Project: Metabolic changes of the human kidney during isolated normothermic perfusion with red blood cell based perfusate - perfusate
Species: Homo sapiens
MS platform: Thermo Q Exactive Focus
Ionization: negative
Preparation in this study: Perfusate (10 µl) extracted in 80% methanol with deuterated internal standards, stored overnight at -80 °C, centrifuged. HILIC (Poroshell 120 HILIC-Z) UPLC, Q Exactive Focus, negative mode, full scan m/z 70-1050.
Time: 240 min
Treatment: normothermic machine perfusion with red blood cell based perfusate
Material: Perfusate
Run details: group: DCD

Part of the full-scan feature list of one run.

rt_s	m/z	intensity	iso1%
58	217.878	3.4e4	-
58	194.940	3.1e4	-
61	433.141	4.3e4	-
61	371.055	3.5e4	-
61	235.953	3.4e4	-
62	172.958	2.6e5	-
62	178.963	3.0e4	-
62	134.973	9.1e4	-
64	96.986	8.4e4	-
65	321.210	5.9e4	-
65	152.939	2.9e4	-
67	151.040	2.0e5	7
67	279.163	6.0e4	-
67	337.205	3.3e4	-
67	459.069	3.2e4	-
67	156.912	3.0e4	-
67	309.174	1.1e5	15
68	188.986	6.0e4	-
68	134.865	2.2e5	-
68	353.200	6.0e4	20
69	313.164	5.0e4	-
69	183.005	4.9e4	-
69	397.226	3.5e4	-
69	96.986	7.8e4	-
70	279.127	2.9e4	-
70	182.009	1.4e5	8
70	172.991	8.5e4	-
71	172.025	7.5e4	-
71	315.136	3.9e4	-
72	250.145	7.9e4	-
72	369.174	4.5e4	-
72	190.859	3.7e4	-
72	281.143	3.2e4	-
73	157.872	1.7e5	-
73	179.918	7.5e4	-
73	178.880	6.9e4	-
73	146.908	5.2e4	-
73	159.869	3.2e4	-
73	180.879	2.9e4	-
73	221.104	2.1e5	-
73	210.088	1.5e5	-
73	181.917	3.1e4	-
74	176.984	1.2e5	-
74	154.947	3.4e4	-
74	695.311	2.0e5	45
75	214.047	3.6e4	-
75	238.077	2.0e5	26
75	91.022	9.9e4	-
75	355.195	4.7e4	-
75	120.035	6.6e4	-
77	341.179	7.0e4	-
77	388.155	5.0e4	-
77	242.176	2.5e5	15
77	445.085	2.1e5	-
77	367.213	1.0e5	-
77	359.083	8.4e4	-
77	450.093	6.1e4	-
77	100.986	5.8e4	-
77	357.068	4.8e4	-
77	179.056	4.7e4	-
77	265.181	4.6e4	-
77	253.076	4.4e4	-
77	526.091	3.2e4	-
77	463.095	2.9e4	-
78	316.074	1.4e5	-
78	373.099	6.0e4	-
78	376.074	5.6e4	-
78	336.327	4.8e4	-
78	344.037	4.3e4	-
78	364.056	2.9e4	-
78	398.354	1.0e5	-
78	194.082	7.6e4	-
78	327.163	5.5e4	-
78	390.077	4.0e4	-
78	349.056	3.1e4	-
78	382.332	7.3e4	-
79	196.025	3.9e4	-
79	452.072	5.8e4	36
79	360.047	5.5e4	-
79	345.031	3.4e4	-
79	361.043	3.2e4	-
79	341.073	2.9e4	-
80	299.081	2.6e5	-
80	259.028	1.2e5	-
80	285.065	1.1e5	-
80	101.981	5.6e4	-
80	424.379	4.6e4	-
80	259.936	3.4e4	-
80	389.291	1.9e5	-
80	275.036	3.6e4	-
80	300.080	3.3e4	-
80	287.082	5.6e4	-
81	141.011	1.8e5	-
81	143.008	6.1e4	-
81	378.053	5.6e4	-
82	140.986	5.6e4	-
82	213.124	4.3e4	-
82	195.139	4.0e4	-
82	240.132	3.8e4	-
82	313.119	3.7e4	-
83	153.103	8.1e4	-
83	225.069	1.6e5	27
83	96.986	8.2e4	-
84	158.061	4.4e4	-
84	445.200	3.3e4	-
84	141.924	2.9e4	-
85	172.025	4.1e4	-
85	415.146	3.5e4	-
85	126.905	8.7e4	-
85	372.304	4.7e4	-
85	150.002	3.8e4	-
85	299.202	3.0e4	-
85	211.046	1.3e5	-
85	526.092	3.3e4	-
85	207.012	3.3e4	-
86	226.061	1.8e5	-
86	257.096	9.7e4	-
86	130.957	3.9e4	-
86	418.325	3.5e4	-
86	136.991	3.4e4	-
86	328.236	1.2e5	-
86	232.059	4.4e4	-
86	399.323	4.0e4	-
86	319.152	5.9e4	-
86	524.112	4.6e4	-
87	181.036	1.1e5	-
87	305.239	3.3e4	-
87	119.947	1.1e5	-
87	110.044	3.3e4	-
87	272.883	3.0e4	-
88	286.202	1.6e5	-
88	242.056	1.2e5	-
88	243.036	9.8e4	-
88	257.939	9.4e4	-
88	119.061	9.1e4	-
88	394.333	8.5e4	-
88	381.373	6.5e4	-
88	395.390	5.7e4	-
88	339.326	5.4e4	-
88	353.013	5.1e4	-
88	165.837	4.6e4	-
88	389.076	2.2e5	33
88	387.097	2.1e5	-
88	431.087	1.9e5	36
88	297.279	1.4e5	-
88	417.322	1.4e5	-
88	301.060	1.3e5	-
88	167.837	1.2e5	-
88	246.075	1.2e5	-
88	411.384	1.1e5	-
88	324.052	9.6e4	-
88	521.315	9.5e4	-
88	446.085	8.5e4	-
88	449.043	8.3e4	-
88	211.134	7.8e4	-
88	365.343	7.7e4	-
88	172.991	7.3e4	-
88	365.231	6.5e4	-
88	276.932	6.5e4	-
88	232.993	6.4e4	-
88	213.964	5.8e4	-
88	125.061	5.6e4	-
88	330.919	5.6e4	-
88	463.095	5.4e4	-
88	243.053	5.2e4	-
88	333.131	5.2e4	-
88	185.996	4.6e4	-
88	507.121	3.8e4	-
88	437.363	3.5e4	-
88	359.047	2.6e5	-
88	327.254	2.5e5	29
88	301.217	1.8e5	-
88	331.264	1.7e5	-
88	389.094	7.1e4	-
88	116.010	6.3e4	-
88	433.066	6.2e4	-
88	180.078	6.1e4	-
88	257.051	5.8e4	-
88	433.103	5.7e4	-
88	528.070	5.3e4	-
88	287.044	4.8e4	-
88	317.072	4.5e4	-
88	344.244	4.2e4	-
88	409.368	4.1e4	-
88	361.235	4.0e4	-
89	295.264	2.6e5	24
89	363.251	2.1e5	20
89	318.228	2.0e5	-
89	329.269	2.0e5	-
89	421.281	1.9e5	-
89	565.521	1.9e5	45
89	447.296	1.9e5	35
89	563.505	1.8e5	-
89	539.505	1.7e5	42
89	138.020	1.7e5	-
89	233.155	1.5e5	-
89	169.834	1.4e5	-
89	239.024	1.4e5	-
89	449.312	1.3e5	-
89	357.013	1.3e5	-
